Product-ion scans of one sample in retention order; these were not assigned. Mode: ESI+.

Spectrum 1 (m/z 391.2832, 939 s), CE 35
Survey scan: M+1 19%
mass/charge: 149.0305,150.0539,167.0881,261.0712,278.7827,280.0743,296.3193,346.1375,350.9953,355.3814,364.2655,373.8111,375.0699,376.9272
Abundance: 1000,432,147,139,177,307,87,87,168,92,167,375,167,168

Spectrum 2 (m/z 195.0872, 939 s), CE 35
mass/charge: 89.0995,133.0397,137.9935,150.9754,163.0675,167.1083,177.0133,178.8900
Abundance: 106,125,1000,82,105,34,585,39

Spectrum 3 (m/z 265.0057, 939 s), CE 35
mass/charge: 111.0999,134.9638,190.9597,193.1138,205.1961,219.2333,220.9814,223.9835,235.2277,241.1856,247.0968,248.9410,250.1435,255.8356
Abundance: 173,148,201,158,106,246,449,255,304,104,1000,141,326,231

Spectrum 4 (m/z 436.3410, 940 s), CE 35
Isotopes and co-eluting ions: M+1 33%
mass/charge: 150.1449,175.0058,281.1431,283.0903,334.9788,349.1255,364.8580,365.8115,375.8685,384.1270,392.2527,396.0763,419.1317,420.0860
Abundance: 54,58,184,52,63,112,74,88,58,114,1000,409,490,63

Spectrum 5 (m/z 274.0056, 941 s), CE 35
mass/charge: 111.0287,158.9632,161.0788,185.1582,193.9067,227.9664,229.2103,230.2508,233.1175,242.0381,246.2386,256.0293,256.9786,264.9582
Abundance: 97,109,359,124,89,96,100,228,643,209,180,1000,75,144

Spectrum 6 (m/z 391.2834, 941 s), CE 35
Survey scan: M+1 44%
mass/charge: 148.9774,150.0312,167.1021,168.0934,261.0504,261.8255,280.3416,302.7570,307.3501,312.9458,346.3312,351.0897,373.7903,374.8810
Abundance: 1000,394,338,73,123,82,72,86,75,78,184,142,553,371

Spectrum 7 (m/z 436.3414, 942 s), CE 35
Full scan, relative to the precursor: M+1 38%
mass/charge: 148.8645,294.2486,375.1230,378.1430,391.0877,392.1174,395.1219,396.0261,405.9823,409.0825,409.8347,413.3528,418.8333,422.9192
Abundance: 59,53,34,79,236,1000,150,109,39,92,40,32,368,33

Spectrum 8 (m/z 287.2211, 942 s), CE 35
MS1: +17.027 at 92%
mass/charge: 149.0447,160.9815,182.8723,199.1429,207.1078,213.2129,222.9350,224.9485,240.8249,243.7836,245.9567,255.0453,269.1132,270.7920
Abundance: 66,141,93,150,60,93,157,305,122,122,384,55,1000,121

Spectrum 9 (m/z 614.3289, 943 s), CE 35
mass/charge: 358.7614,414.1273,464.0033,539.7672,549.8386,568.4295,569.6528,573.9319,585.0905,592.5064,595.8763,599.3191
Abundance: 817,533,359,533,289,552,1000,715,520,614,842,813

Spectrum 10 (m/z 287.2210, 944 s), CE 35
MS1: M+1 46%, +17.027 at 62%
mass/charge: 124.8398,175.1575,199.1064,217.2473,222.9790,224.9771,241.1221,244.9492,245.9852,259.1702,268.9746,269.9545,271.1149,272.9980
Abundance: 70,83,158,66,83,395,61,75,263,170,1000,190,102,80

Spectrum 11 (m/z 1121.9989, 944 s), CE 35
mass/charge: 442.0709,566.3008,655.2928,758.6467,778.1375,779.6158,858.2014,878.1204,879.2098,890.1840,891.0935,969.9974,990.1898,991.2712
Abundance: 38,40,51,54,201,36,50,462,111,516,66,115,1000,133

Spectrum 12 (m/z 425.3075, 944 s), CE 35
mass/charge: 175.2200,199.1361,231.2509,293.1255,299.0813,313.2283,326.8555,370.1697,379.2175,383.9810,407.1045,408.0094,410.8938,415.8583
Abundance: 121,82,130,153,99,102,107,129,260,732,1000,97,94,97

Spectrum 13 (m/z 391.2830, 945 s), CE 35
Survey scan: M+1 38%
mass/charge: 149.1074,150.1562,166.9550,168.0465,278.8094,280.0821,290.8130,303.0111,318.9004,350.7399,351.7308,359.9709,373.9189,374.8787
Abundance: 1000,294,125,114,163,191,64,104,67,267,96,80,202,343

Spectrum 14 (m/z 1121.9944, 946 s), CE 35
mass/charge: 566.0558,665.9334,766.2238,778.1772,779.1234,856.4362,858.1984,878.0050,879.2932,890.1580,891.1788,970.0847,990.1844,991.2439
Abundance: 48,48,103,162,85,36,52,176,74,362,100,33,1000,321

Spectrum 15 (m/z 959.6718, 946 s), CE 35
mass/charge: 833.6898,886.9843,893.8775,903.5276,913.0529,915.7150,933.4083
Abundance: 603,678,291,1000,658,893,468

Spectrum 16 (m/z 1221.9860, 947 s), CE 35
mass/charge: 686.0345,765.9841,778.0414,779.2274,878.2307,890.0956,978.2047,979.0363,990.1864,991.4064,1090.0939,1091.1492,1189.9995
Abundance: 49,104,154,39,169,278,219,94,536,35,1000,81,34

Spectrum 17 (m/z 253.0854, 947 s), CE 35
mass/charge: 98.9610,133.0565,151.1216,152.0781,155.0441,174.8800,176.9080,197.2366,207.2150,211.0865,212.0286,225.2828,235.1725,237.1634
Abundance: 182,84,355,88,138,108,203,352,126,253,541,587,1000,172

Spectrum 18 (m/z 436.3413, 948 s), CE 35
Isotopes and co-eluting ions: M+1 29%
mass/charge: 149.1268,390.9443,394.7102,417.7443
Abundance: 41,1000,72,59

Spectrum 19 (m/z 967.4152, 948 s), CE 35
mass/charge: 419.3375,907.4274,910.5313,918.7286,920.3952,948.7544,949.8954,959.5832,964.8192
Abundance: 141,102,77,284,363,78,1000,509,274

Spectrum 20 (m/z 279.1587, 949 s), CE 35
mass/charge: 149.0277,167.0505,201.1469,204.1433,204.9210,237.8557,242.9661,253.2648,260.9495
Abundance: 315,253,133,88,1000,488,35,35,331

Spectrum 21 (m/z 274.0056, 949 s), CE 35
mass/charge: 160.8186,201.8052,203.0517,214.8580,215.9844,217.2035,218.0910,230.0419,230.9399,232.8731,242.2235,250.9008,255.1801,255.9570
Abundance: 126,159,216,84,110,152,91,167,210,1000,189,132,764,966

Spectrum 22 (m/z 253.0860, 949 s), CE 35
mass/charge: 140.8143,151.0418,174.9953,182.9918,195.1239,197.1801,207.1684,211.0417,211.9814,224.2637,225.1897,234.9138,238.2188,253.0821
Abundance: 107,636,137,90,254,154,150,91,419,144,345,1000,196,517

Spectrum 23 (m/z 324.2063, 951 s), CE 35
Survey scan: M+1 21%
mass/charge: 212.0805,268.1747
Abundance: 32,1000

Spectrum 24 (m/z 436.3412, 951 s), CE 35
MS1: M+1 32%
mass/charge: 390.9669,394.9868,417.9721
Abundance: 1000,38,70

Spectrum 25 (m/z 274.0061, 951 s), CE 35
mass/charge: 104.8475,150.9195,159.1546,160.9905,164.0909,200.9872,228.0610,230.1693,232.9031,238.2832,245.1648,255.2904,256.1225,268.8373
Abundance: 119,98,100,123,130,134,195,136,510,156,197,1000,678,186

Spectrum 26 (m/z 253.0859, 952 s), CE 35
mass/charge: 151.0199,174.9640,176.8803,189.1637,195.0694,197.0777,207.0367,211.0070,211.9256,217.2055,224.1486,225.1737,234.9350,238.0975
Abundance: 573,243,313,104,173,601,121,166,486,163,187,477,1000,144

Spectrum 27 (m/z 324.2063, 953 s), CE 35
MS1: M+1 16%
mass/charge: 212.0699,268.1545
Abundance: 33,1000

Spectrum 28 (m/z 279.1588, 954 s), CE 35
mass/charge: 149.0342,167.0318,201.0921,204.9886,237.8418,260.9209,264.0895
Abundance: 371,262,65,1000,437,348,33

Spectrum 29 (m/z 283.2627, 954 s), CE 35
mass/charge: 109.1453,120.9867,122.9909,133.0254,135.0841,148.9872,153.0502,176.9308,191.1458,195.1723,241.9666,247.2221,265.1008,267.0689
Abundance: 186,108,54,178,90,94,70,193,77,72,184,220,1000,74

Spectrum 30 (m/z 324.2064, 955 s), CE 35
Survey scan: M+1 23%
mass/charge: 268.2118
Abundance: 1000

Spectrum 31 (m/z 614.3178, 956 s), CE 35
mass/charge: 227.2002,317.1730,494.2960,552.7434,553.4697,567.9550,570.8931,572.8475,574.7000,588.4708,596.4852
Abundance: 146,353,337,162,473,337,428,741,620,750,1000

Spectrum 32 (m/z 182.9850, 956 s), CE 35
mass/charge: 141.8748,164.9761
Abundance: 1000,39

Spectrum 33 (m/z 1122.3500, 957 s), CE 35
mass/charge: 666.0641,678.3199,766.1398,775.1411,778.1293,779.2075,858.1593,870.2089,878.1215,879.3462,890.2563,891.0560,990.1082,991.1891
Abundance: 34,43,53,69,260,91,41,43,329,62,319,114,1000,231

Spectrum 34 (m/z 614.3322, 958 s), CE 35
mass/charge: 287.3586,411.8425,461.9794,567.9380,569.1016,577.7942,579.0160,584.9749,596.0666,597.0512,604.8459
Abundance: 93,293,626,447,217,401,123,251,1000,184,149

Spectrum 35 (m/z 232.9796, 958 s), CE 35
mass/charge: 176.8873,191.8702,194.9538,215.0002,217.9886
Abundance: 33,1000,41,34,153

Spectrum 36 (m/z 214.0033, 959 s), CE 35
mass/charge: 88.0933,108.9935,127.0543,145.0996,157.9892,172.9832,186.0128,191.2467,195.8156
Abundance: 39,51,101,56,255,1000,42,33,345

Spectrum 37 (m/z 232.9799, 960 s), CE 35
mass/charge: 176.9722,191.8079,209.8482,217.8775
Abundance: 41,1000,183,155

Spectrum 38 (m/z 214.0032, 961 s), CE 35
mass/charge: 68.9464,88.1093,127.0983,145.1295,158.0302,172.9516,195.9618
Abundance: 35,40,35,38,166,1000,310

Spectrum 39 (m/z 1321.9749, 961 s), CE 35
mass/charge: 764.1205,766.2379,778.0255,878.2681,879.1416,958.1937,978.2008,990.1614,1070.3126,1077.8882,1078.4888,1090.0116,1190.1711,1191.1637
Abundance: 47,62,44,235,51,67,209,243,45,152,50,579,1000,115

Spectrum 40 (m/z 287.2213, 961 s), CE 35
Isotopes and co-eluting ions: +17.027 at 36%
mass/charge: 174.9190,189.0073,199.1195,203.1340,223.1367,225.0512,226.8461,241.2717,246.0977,254.8220,258.8341,267.2159,269.1869,271.0740
Abundance: 151,169,712,227,383,462,130,684,458,154,199,224,1000,705

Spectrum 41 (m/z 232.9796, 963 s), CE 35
mass/charge: 176.9848,191.8092,209.8629,214.9794,217.9061
Abundance: 31,1000,192,46,122

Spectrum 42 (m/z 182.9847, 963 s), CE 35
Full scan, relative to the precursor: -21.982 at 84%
mass/charge: 141.9348
Abundance: 1000

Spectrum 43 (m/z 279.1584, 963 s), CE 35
mass/charge: 149.0314,166.9854,201.1445,204.8978,207.0104,235.0499,237.2646,237.9083,243.2506,260.9617,263.0962
Abundance: 431,390,70,1000,31,86,73,439,44,346,41

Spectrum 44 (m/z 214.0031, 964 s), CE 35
mass/charge: 69.0479,127.1234,157.8681,172.9806,186.1471,190.9348,195.9958
Abundance: 35,40,232,1000,39,37,300

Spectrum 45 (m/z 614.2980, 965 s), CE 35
mass/charge: 315.0958,356.1859,523.2129,554.8094,568.5019,572.8099,577.4039,595.9678,596.6731,603.8589
Abundance: 358,486,182,127,419,158,69,579,1000,488

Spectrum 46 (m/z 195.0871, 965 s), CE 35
mass/charge: 89.0144,133.0535,137.9866,151.0785,163.0464,176.9744
Abundance: 78,88,1000,49,57,499

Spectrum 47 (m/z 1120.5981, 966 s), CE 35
mass/charge: 878.2505,990.3547,1075.4934,1101.7335
Abundance: 460,1000,447,302

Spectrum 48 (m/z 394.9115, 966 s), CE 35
mass/charge: 148.8454,239.1128,241.1363,341.1990,349.0977,353.2206,353.9593,358.2804,369.1788,376.4167,377.1268,378.0551,383.1998,386.9863
Abundance: 391,145,180,164,436,279,1000,558,124,787,804,223,125,344

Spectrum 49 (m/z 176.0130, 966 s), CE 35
mass/charge: 130.0477,130.8660,134.9921,137.0167,148.0199,152.8436,157.8596
Abundance: 96,62,1000,78,84,72,681

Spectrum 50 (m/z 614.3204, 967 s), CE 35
mass/charge: 394.0309,558.8472,566.7076,567.8963,570.7877,572.5648,573.5308,585.2808,590.2297,595.7502,596.8824
Abundance: 46,350,60,79,74,155,164,259,293,1000,230

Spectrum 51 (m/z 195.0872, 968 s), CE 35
mass/charge: 88.9000,133.1052,137.9984,150.9914,163.0092,176.9812
Abundance: 82,92,1000,60,60,417

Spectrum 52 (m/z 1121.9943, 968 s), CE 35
mass/charge: 534.3184,666.1729,678.2015,679.0369,758.0753,778.0682,779.0659,791.3256,878.1891,890.1718,891.1790,969.9552,990.1366,991.3220
Abundance: 71,58,84,30,32,260,92,31,248,547,34,44,1000,193

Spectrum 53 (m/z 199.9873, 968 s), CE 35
mass/charge: 69.0049,84.0742,97.0274,98.0106,108.0674,111.1008,112.1276,158.9607,182.0571
Abundance: 31,34,40,37,30,49,31,1000,88

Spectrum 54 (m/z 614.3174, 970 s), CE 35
mass/charge: 280.1314,362.9913,461.3614,511.9702,542.8568,567.8578,572.6748,595.7228,596.7925,599.7324
Abundance: 376,694,299,654,458,1000,445,831,925,587

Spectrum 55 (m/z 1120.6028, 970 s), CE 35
mass/charge: 790.2620,877.7218,890.4054,990.4258,1103.1276,1103.8243
Abundance: 56,80,1000,71,202,209

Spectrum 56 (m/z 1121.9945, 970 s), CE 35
mass/charge: 546.7551,555.1407,766.0551,778.0811,779.1755,790.3762,878.0560,879.1055,890.1935,891.0912,921.5736,990.1931,991.1820,1103.4806
Abundance: 30,35,49,178,33,80,283,147,488,58,39,1000,180,69

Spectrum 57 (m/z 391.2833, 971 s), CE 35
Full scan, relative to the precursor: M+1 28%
mass/charge: 148.9934,150.1416,166.8082,168.1335,217.7734,279.1493,279.9976,308.2858,318.9401,346.1675,350.8409,363.8994,374.1322,375.3098
Abundance: 1000,308,103,236,128,115,292,109,117,108,224,116,581,170

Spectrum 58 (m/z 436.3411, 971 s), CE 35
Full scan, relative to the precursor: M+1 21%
mass/charge: 200.9542,318.9529,344.9809,353.6560,370.2437,378.9487,381.2772,391.1150,391.9978,396.0195,396.8991,408.0896,417.8855,418.9593
Abundance: 109,174,54,137,59,62,50,506,1000,420,125,95,106,369

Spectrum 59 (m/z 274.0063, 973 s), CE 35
mass/charge: 105.0213,187.1750,191.1347,195.1047,210.0513,217.2682,227.8680,229.2778,232.8220,241.8439,250.9420,256.1434,256.9187,257.9582
Abundance: 87,67,323,48,46,204,105,56,1000,65,55,586,125,91

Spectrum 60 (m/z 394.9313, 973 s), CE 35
mass/charge: 255.1479,267.2555,292.8829,295.2750,311.2417,339.0828,348.9086,352.2239,353.8458,358.9439,366.0453,366.8305,376.9009,386.0317
Abundance: 110,94,105,73,221,146,330,83,562,73,81,79,1000,196

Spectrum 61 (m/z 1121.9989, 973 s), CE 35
mass/charge: 758.1002,766.3009,766.9450,778.2098,790.1047,870.6986,878.1451,879.2379,890.2506,990.1555,991.2166
Abundance: 71,51,69,139,61,70,292,142,365,1000,200

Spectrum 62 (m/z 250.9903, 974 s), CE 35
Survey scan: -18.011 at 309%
mass/charge: 98.8942,117.0473,135.9746,137.0562,173.1428,174.8878,195.1097,204.9285,209.0376,210.0392,223.1107,226.9808,233.1000,235.0658
Abundance: 62,83,114,77,94,295,75,81,261,407,113,103,1000,81

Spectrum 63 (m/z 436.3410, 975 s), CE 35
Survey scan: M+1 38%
mass/charge: 278.9225,390.9517
Abundance: 37,1000

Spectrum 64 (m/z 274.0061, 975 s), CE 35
mass/charge: 175.1860,212.1950,213.2350,217.1182,225.2056,225.9496,229.2160,232.9006,246.0630,251.0083,254.0555,255.1611,255.9052,259.1068
Abundance: 151,97,81,273,98,87,157,1000,280,427,165,614,599,116

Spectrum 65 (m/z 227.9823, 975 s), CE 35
mass/charge: 171.0399,187.0051,199.8776,209.1242,210.0076,212.1711
Abundance: 37,1000,42,37,129,55

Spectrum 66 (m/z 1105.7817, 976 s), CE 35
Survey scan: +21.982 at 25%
mass/charge: 1086.5996
Abundance: 1000

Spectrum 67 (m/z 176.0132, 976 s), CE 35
mass/charge: 132.9265,133.8743,134.9360,137.0928,147.9147,152.8276,158.0275,158.9881
Abundance: 36,45,779,58,124,101,1000,33

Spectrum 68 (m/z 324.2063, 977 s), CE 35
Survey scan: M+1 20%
mass/charge: 212.1385,268.1927
Abundance: 32,1000

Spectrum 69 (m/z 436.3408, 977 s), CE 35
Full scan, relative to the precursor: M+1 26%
mass/charge: 149.0150,390.3829,390.9922,394.9106,417.7867,418.8160
Abundance: 44,70,1000,38,42,51

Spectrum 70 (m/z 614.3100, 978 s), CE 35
mass/charge: 389.0421,508.5773,530.9278,551.8245,567.7047,568.4226,570.2913,573.5728,586.1370,595.9556,597.1794
Abundance: 836,155,401,216,166,1000,226,364,578,556,632

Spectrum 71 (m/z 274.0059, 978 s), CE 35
mass/charge: 138.9892,160.9601,171.9201,203.1581,218.1592,230.0907,231.1529,232.0033,232.9461,243.3001,246.8286,255.1934,255.8298,257.0834
Abundance: 168,93,94,87,149,170,322,118,1000,139,203,635,734,331

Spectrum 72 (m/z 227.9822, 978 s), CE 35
mass/charge: 182.1434,186.8851,204.9056,210.1481,211.2026
Abundance: 47,1000,69,102,61

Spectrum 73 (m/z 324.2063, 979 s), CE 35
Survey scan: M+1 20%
mass/charge: 212.1369,268.1541
Abundance: 31,1000

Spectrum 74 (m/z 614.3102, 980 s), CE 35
mass/charge: 360.3320,430.4854,507.4572,549.7972,568.4500,571.6774,573.1765,577.8010,585.7735,587.9155,588.7165,595.9504,596.7352
Abundance: 147,123,739,123,542,467,535,448,413,505,220,1000,589

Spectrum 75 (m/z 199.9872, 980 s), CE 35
mass/charge: 110.9610,158.8882,182.0353
Abundance: 32,1000,66

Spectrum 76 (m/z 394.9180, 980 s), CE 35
mass/charge: 226.1351,255.2972,259.2259,269.1089,338.9238,349.3814,351.0395,353.4221,354.0609,367.0393,376.8100,380.1438,385.7028,392.9352
Abundance: 142,130,100,151,349,153,449,344,965,220,1000,242,202,95

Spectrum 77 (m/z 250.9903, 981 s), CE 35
mass/charge: 117.0393,136.1304,175.0104,180.0515,195.1215,204.8879,207.0473,208.9491,209.9532,223.1180,227.9087,232.8837,233.9982,234.9552
Abundance: 46,110,227,56,74,96,50,368,240,193,112,1000,47,153

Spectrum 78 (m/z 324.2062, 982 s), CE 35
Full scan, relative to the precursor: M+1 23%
mass/charge: 212.1630,268.1273
Abundance: 34,1000

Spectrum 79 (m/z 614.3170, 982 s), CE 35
mass/charge: 357.0642,459.5256,483.5704,525.7584,530.3018,538.8856,558.6113,567.8648,569.8195,571.6734,572.2938,573.8231,595.9698,597.0922
Abundance: 121,178,60,124,260,344,84,133,65,240,186,76,1000,138

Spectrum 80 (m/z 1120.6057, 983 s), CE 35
mass/charge: 564.4019,878.3442,990.6001,1094.1952,1100.9415
Abundance: 312,1000,670,827,212

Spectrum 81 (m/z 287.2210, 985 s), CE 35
mass/charge: 124.9032,183.0514,189.0540,198.8906,202.9433,213.0475,217.1100,223.0658,224.9726,245.0002,245.9975,268.9989,269.8492,271.0439
Abundance: 154,128,96,85,78,85,87,87,265,128,169,1000,158,160

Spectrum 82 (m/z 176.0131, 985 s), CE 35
mass/charge: 130.0525,133.0003,134.9036,137.0897,147.0098,147.8928,152.8544,157.9606,159.0502
Abundance: 136,76,880,61,69,113,246,1000,42

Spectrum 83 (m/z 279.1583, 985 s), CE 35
mass/charge: 109.0633,149.0236,166.9592,204.8336,235.1616,236.1687,237.2609,237.9632,243.2800,251.2552,252.1027,254.7750,260.9772
Abundance: 30,336,480,1000,92,31,147,440,50,40,32,32,392

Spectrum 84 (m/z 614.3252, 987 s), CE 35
mass/charge: 359.0536,435.4008,558.2160,567.8511,568.5754,570.7823,572.8798,582.3267,595.8005,596.9958,606.4123
Abundance: 125,43,310,1000,137,137,310,130,755,234,156

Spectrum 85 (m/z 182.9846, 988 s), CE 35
mass/charge: 141.9152,165.0295
Abundance: 1000,39

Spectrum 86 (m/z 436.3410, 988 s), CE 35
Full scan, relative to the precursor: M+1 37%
mass/charge: 148.9276,164.1341,243.2336,298.1587,391.1972,392.0984,395.8811,418.9328,428.1980
Abundance: 37,58,39,71,712,1000,195,354,52

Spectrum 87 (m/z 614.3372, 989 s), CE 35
mass/charge: 209.0865,328.9281,516.8212,534.7302,568.0312,571.0302,572.9785,576.1928,585.7831,595.9788,596.7322,602.2957,612.7512
Abundance: 176,625,104,130,774,165,313,364,328,307,815,1000,323

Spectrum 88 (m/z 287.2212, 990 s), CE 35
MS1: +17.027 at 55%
mass/charge: 163.0613,174.9660,187.1261,197.1266,198.7980,203.1927,223.1741,225.0211,227.0692,245.7654,246.8585,255.0162,269.1899,271.0092
Abundance: 150,145,220,182,192,143,337,716,226,490,102,231,1000,135

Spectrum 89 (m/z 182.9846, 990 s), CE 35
mass/charge: 141.9063,165.0332
Abundance: 1000,36

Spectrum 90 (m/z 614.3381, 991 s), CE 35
mass/charge: 478.9258,522.2547,550.3391,554.0575,578.0408,579.2443,590.6088,596.0864,596.7603,599.7297
Abundance: 275,699,75,469,361,592,154,1000,57,133

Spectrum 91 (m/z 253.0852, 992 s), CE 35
mass/charge: 128.8494,151.0715,175.0268,177.0248,180.0673,197.1225,207.0356,208.8553,211.2464,212.0253,225.2222,229.8935,232.9456,234.9421
Abundance: 76,765,135,115,73,323,181,64,143,141,514,80,86,1000

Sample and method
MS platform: LTQ-FT (Thermo Fisher Scientific)
Run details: a blank or control run
Project: LC-MS analysis of parsley
Accession: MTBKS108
